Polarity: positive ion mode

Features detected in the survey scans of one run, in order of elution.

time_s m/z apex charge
983 601.529 3.0e1 -
984 606.575 6.9e1 -
984 610.610 5.2e1 -
984 635.609 4.0e1 -
984 718.713 2.4e1 -
984 481.317 1.7e1 -
984 574.520 4.5e1 -
984 686.626 3.7e1 -
984 473.340 2.3e1 -
985 588.539 5.0e1 -
985 629.557 3.5e1 -
985 643.575 3.1e1 -
985 881.602 3.0e1 -
985 661.625 2.7e1 -
985 485.359 2.4e1 -
985 243.886 1.9e1 -
985 554.548 6.6e1 -
985 646.607 5.7e1 -
985 644.590 5.2e1 -
985 567.547 4.4e1 -
985 534.491 3.9e1 -
985 182.964 1.9e1 -
985 561.499 1.8e1 -
986 594.582 8.1e1 1
986 608.597 8.0e1 -
986 576.537 5.7e1 -
986 638.640 4.7e1 -
986 589.539 4.0e1 -
986 553.536 3.3e1 -
986 184.984 2.9e1 -
986 273.165 1.7e1 -
986 500.517 1.7e1 -
986 526.519 4.2e1 -
986 522.487 3.7e1 -
986 675.627 3.1e1 -
986 699.614 2.2e1 -
986 838.580 1.6e1 -
987 620.595 7.0e1 -
987 616.571 4.9e1 -
987 832.639 3.4e1 -
987 429.307 2.6e1 -
987 521.467 2.1e1 -
987 529.418 2.1e1 -
987 634.610 5.6e1 -
987 535.495 3.3e1 -
987 139.991 2.9e1 -
987 546.473 2.3e1 -
987 697.654 1.9e1 -
987 409.357 1.6e1 -
988 578.551 7.1e1 -
988 636.627 6.6e1 -
988 552.534 5.7e1 -
988 610.621 5.2e1 -
988 609.597 4.6e1 -
988 674.646 4.4e1 -
988 336.315 4.2e1 -
988 600.532 3.8e1 -
988 506.465 1.9e1 -
988 140.998 1.9e1 -
988 606.584 7.8e1 -
988 336.321 5.1e1 -
988 581.565 4.7e1 -
988 577.534 3.4e1 -
988 112.082 2.2e1 -
988 558.472 2.1e1 -
989 100.505 2.6e1 -
989 533.461 2.6e1 -
989 520.476 2.3e1 -
989 624.626 5.0e1 -
989 560.503 3.7e1 -
989 694.704 2.6e1 -
989 487.361 2.2e1 -
990 580.557 7.6e1 -
990 562.525 4.3e1 -
990 548.507 3.8e1 -
990 140.992 1.7e1 -
990 580.574 7.5e1 -
990 662.639 5.5e1 -
990 660.630 4.7e1 -
990 512.513 2.7e1 -
991 650.640 5.7e1 -
991 813.498 4.2e1 -
991 535.488 3.0e1 -
991 313.234 2.6e1 -
991 751.522 2.3e1 -
991 707.497 2.0e1 -
991 648.636 5.6e1 -
991 579.551 4.3e1 -
991 429.315 3.3e1 -
991 666.688 2.8e1 -
991 625.634 2.1e1 -
991 527.529 2.0e1 -
992 592.565 8.1e1 -
992 607.587 4.7e1 -
992 619.582 4.7e1 -
992 406.329 4.6e1 -
992 586.513 2.8e1 -
992 591.545 4.6e1 -
992 655.588 2.7e1 -
993 636.630 6.5e1 -
993 631.581 4.1e1 -
993 684.599 3.4e1 -
993 532.473 2.7e1 -
993 624.606 5.2e1 -
993 649.634 4.3e1 -
993 615.538 3.8e1 -
993 629.564 3.0e1 -
993 661.621 3.0e1 -
994 620.597 6.8e1 -
994 601.534 3.3e1 -
994 683.636 2.3e1 -
994 556.586 2.1e1 -
994 658.597 5.1e1 -
994 677.654 3.5e1 -
994 526.531 3.1e1 -
994 547.465 3.0e1 -
994 520.477 2.8e1 -
994 506.449 2.1e1 -
994 184.980 1.8e1 -
995 338.339 6.3e1 -
995 632.593 5.9e1 -
995 764.513 2.3e1 -
995 634.606 6.8e1 -
995 664.654 4.8e1 -
995 649.620 4.7e1 -
995 674.633 3.9e1 -
995 103.958 2.8e1 -
995 570.438 2.0e1 -
995 619.447 1.9e1 -
996 606.586 7.7e1 -
996 642.582 3.6e1 -
996 563.528 3.1e1 -
996 687.617 3.1e1 -
996 599.527 2.9e1 -
996 669.583 2.5e1 -
996 528.546 1.8e1 -
996 590.548 6.7e1 -
996 605.568 4.8e1 -
996 574.518 4.4e1 -
996 550.514 4.1e1 -
996 645.576 4.0e1 -
996 704.676 3.6e1 -
996 357.256 3.5e1 -
996 643.575 3.3e1 -
996 693.669 2.7e1 -
996 139.990 2.1e1 -
997 634.616 5.6e1 -
997 602.556 5.3e1 -
997 631.574 5.0e1 -
997 146.981 4.8e1 -
997 591.539 3.4e1 -
997 534.481 3.3e1 -
997 112.088 2.5e1 -
997 408.356 1.8e1 -
997 415.291 1.8e1 -
998 592.574 6.1e1 -
998 630.579 4.4e1 -
998 102.127 3.1e1 -
998 371.266 3.0e1 -
998 573.421 2.7e1 -
998 604.565 5.8e1 -
998 609.600 4.3e1 -
998 724.667 2.0e1 -
998 754.685 2.0e1 -
998 598.610 1.6e1 -
999 638.636 5.5e1 -
999 562.516 4.6e1 -
999 579.561 4.4e1 -
999 689.645 2.3e1 -
999 484.382 2.0e1 -
999 482.403 1.9e1 -
999 574.507 4.2e1 -
999 586.508 2.8e1 -
999 665.638 2.8e1 -
999 683.607 2.5e1 -
999 744.692 2.3e1 -
999 424.353 2.0e1 -
1000 620.600 7.1e1 -
1000 605.555 5.1e1 -
1000 524.492 5.1e1 -
1000 588.528 4.6e1 -
1000 635.606 3.8e1 -
1000 563.512 3.3e1 -
1000 526.520 3.3e1 -
1000 621.598 5.0e1 -
1000 688.651 4.3e1 -
1000 529.412 3.6e1 -
1000 540.536 3.6e1 -
1000 598.597 2.6e1 -
1000 670.619 2.5e1 -
1001 608.585 7.0e1 -
1001 547.479 2.8e1 -
1001 543.433 2.1e1 -
1001 401.288 3.8e1 -
1001 567.548 3.7e1 -
1001 589.546 3.4e1 -
1001 641.586 2.7e1 -
1001 273.162 2.4e1 -
1001 528.537 1.7e1 -
1002 576.540 4.7e1 -
1002 422.329 3.5e1 -
1002 357.263 3.5e1 -
1002 385.288 3.2e1 -
1002 520.256 2.1e1 -
1002 768.683 1.6e1 -
1002 167.034 6.7e1 -
1002 590.555 6.6e1 -
1002 648.620 5.7e1 -
1002 587.508 2.7e1 -
1002 487.353 2.3e1 -
1002 103.956 2.2e1 -
1003 580.574 6.0e1 -
1003 562.524 4.1e1 -
1003 640.651 2.1e1 -
1003 429.235 8.2e1 -
1003 551.518 3.2e1 -
1003 553.548 3.2e1 -
1004 371.303 7.5e1 -
1004 534.485 3.8e1 -
1004 313.233 3.4e1 -
1004 578.548 6.9e1 -
1004 608.595 6.2e1 -
1004 674.638 3.8e1 -
1004 647.607 3.6e1 -
1004 631.586 3.3e1 -
1004 663.644 3.2e1 -
1004 597.609 3.1e1 -
1004 784.566 3.1e1 -
1004 624.191 2.6e1 -
1004 643.568 2.5e1 -
1005 610.170 6.6e1 -
1005 579.554 4.5e1 -
1005 645.601 3.8e1 -
1005 652.667 2.8e1 -
1005 217.104 2.4e1 -
1005 495.454 1.9e1 -
1005 112.087 1.8e1 -
1005 506.464 1.8e1 -
1005 648.628 5.6e1 -
1005 567.552 4.6e1 -
1005 677.630 3.6e1 -
1005 638.214 2.6e1 -
1005 673.632 2.5e1 -
1005 519.455 2.3e1 -
1005 705.505 2.1e1 -
1005 424.359 1.8e1 -
1006 676.650 5.2e1 -
1006 593.566 5.2e1 -
1006 524.500 4.4e1 -
1006 603.543 4.2e1 -
1006 574.518 3.8e1 -
1006 539.526 3.3e1 -
1006 571.473 2.1e1 -
1006 610.616 5.7e1 -
1006 605.568 5.0e1 -
1006 674.625 4.3e1 -
1006 611.172 3.9e1 -
1006 563.527 3.2e1 -
1006 532.466 3.1e1 -
1006 445.311 2.8e1 -
1006 520.476 2.7e1 -
1006 380.330 2.3e1 -
1006 533.478 2.2e1 -
1006 625.184 1.7e1 -
1007 606.588 7.6e1 -
1007 622.607 6.8e1 1
1007 650.638 6.6e1 -
1007 338.340 5.0e1 -
1007 678.677 3.6e1 -
1007 599.515 2.9e1 -
1007 597.510 2.5e1 -
1007 556.569 2.3e1 -
1007 750.700 2.0e1 -
1007 380.324 1.6e1 -
1007 610.177 6.2e1 -
1007 624.619 5.5e1 -
1007 149.024 3.7e1 -
1007 547.469 3.0e1 -
1007 583.590 2.8e1 -
1007 750.515 2.8e1 -
1007 654.668 2.1e1 -
1008 538.522 4.9e1 -
1008 440.349 2.2e1 -
1008 555.563 2.0e1 -
1008 452.393 1.8e1 -
1008 630.578 6.2e1 -
1008 414.270 4.8e1 -
1008 637.620 4.5e1 -
1008 512.517 3.2e1 -
1008 600.528 3.0e1 -
1009 548.507 4.9e1 -
1009 357.258 4.2e1 -
1009 674.636 4.2e1 -
1009 656.590 3.9e1 -
1009 587.511 3.6e1 -
1009 509.466 2.1e1 -
1009 505.424 1.7e1 -
1009 576.528 5.4e1 -
1009 602.540 5.0e1 -
1009 650.632 4.9e1 -
1009 607.572 4.7e1 -
1010 588.537 4.8e1 -
1010 635.591 4.6e1 -
1010 406.328 4.6e1 -
1010 675.639 3.7e1 -
1010 401.276 3.5e1 -
1010 716.682 2.6e1 -
1010 562.528 4.8e1 -
1010 577.533 4.4e1 -
1010 102.089 2.1e1 -
1010 273.160 1.8e1 -
1011 616.576 4.3e1 -
1011 338.341 4.2e1 -
1011 521.472 2.3e1 -
1011 672.608 5.0e1 -
1011 690.657 4.5e1 -
1011 678.683 3.8e1 -
1011 668.605 3.3e1 -
1011 531.419 3.0e1 -
1011 494.455 2.4e1 -
1011 407.337 2.0e1 -
1012 590.546 5.5e1 -
1012 554.553 5.3e1 -
1012 581.567 4.8e1 -
1012 560.504 4.5e1 -
1012 645.590 4.1e1 -
1012 673.605 3.9e1 -
1012 547.473 2.1e1 -
1012 512.410 1.9e1 -
1012 747.533 1.8e1 -
1012 550.529 5.5e1 -
1012 579.545 4.5e1 -
1012 534.479 3.4e1 -
1012 399.303 2.8e1 -
1012 250.180 1.9e1 -
1013 552.545 6.4e1 -
1013 629.565 3.6e1 -
1013 658.602 3.4e1 -
1013 586.519 3.0e1 -
1013 564.534 7.8e1 -
1013 620.597 6.9e1 -
1013 607.586 4.9e1 -
1013 526.519 3.6e1 -
1013 575.513 3.2e1 -
1013 702.691 2.9e1 -
1013 733.588 2.7e1 -
1013 436.350 2.5e1 -
1013 706.547 2.5e1 -
1013 261.133 2.2e1 -
1013 685.415 1.9e1 -
1013 736.644 1.7e1 -
1013 709.493 1.7e1 -
1014 634.607 7.5e1 -
1014 605.555 4.5e1 -
1014 635.602 5.0e1 -
1014 659.595 4.3e1 -
1014 617.555 4.1e1 -
1014 112.090 2.6e1 -
1014 129.989 2.4e1 -
1014 528.540 1.9e1 -
1015 648.630 6.7e1 -
1015 660.620 5.1e1 -
1015 602.542 5.0e1 -
1015 688.654 3.6e1 -
1015 698.622 3.2e1 -
1015 671.602 3.2e1 -
1015 392.294 2.4e1 -
1015 273.168 2.2e1 -
1015 182.189 5.3e1 -
1015 602.552 5.2e1 -
1015 562.513 5.2e1 -
1015 357.268 3.3e1 -
1015 658.479 2.1e1 -
1015 507.468 1.9e1 -
1016 552.534 5.4e1 -
1016 631.571 4.6e1 -
1016 704.666 3.7e1 -
1016 699.601 3.6e1 -
1016 651.630 3.3e1 -
1016 399.310 2.7e1 -
1016 764.503 2.2e1 -
1016 536.156 8.3e1 -
1016 524.500 5.2e1 -
1016 496.478 2.5e1 -
1016 339.349 2.1e1 -
1016 705.506 2.0e1 -
1016 664.438 2.0e1 -
1016 261.127 1.9e1 -
1017 606.587 7.7e1 -
1017 574.515 4.3e1 -
1017 696.637 3.4e1 -
1017 525.514 2.2e1 -
1017 492.419 2.1e1 -
1017 511.486 1.8e1 -
1017 610.600 7.0e1 -
1017 582.579 6.4e1 -
1017 550.518 5.9e1 -
1017 563.516 4.2e1 -
1017 524.512 3.9e1 -
1017 616.569 3.7e1 -
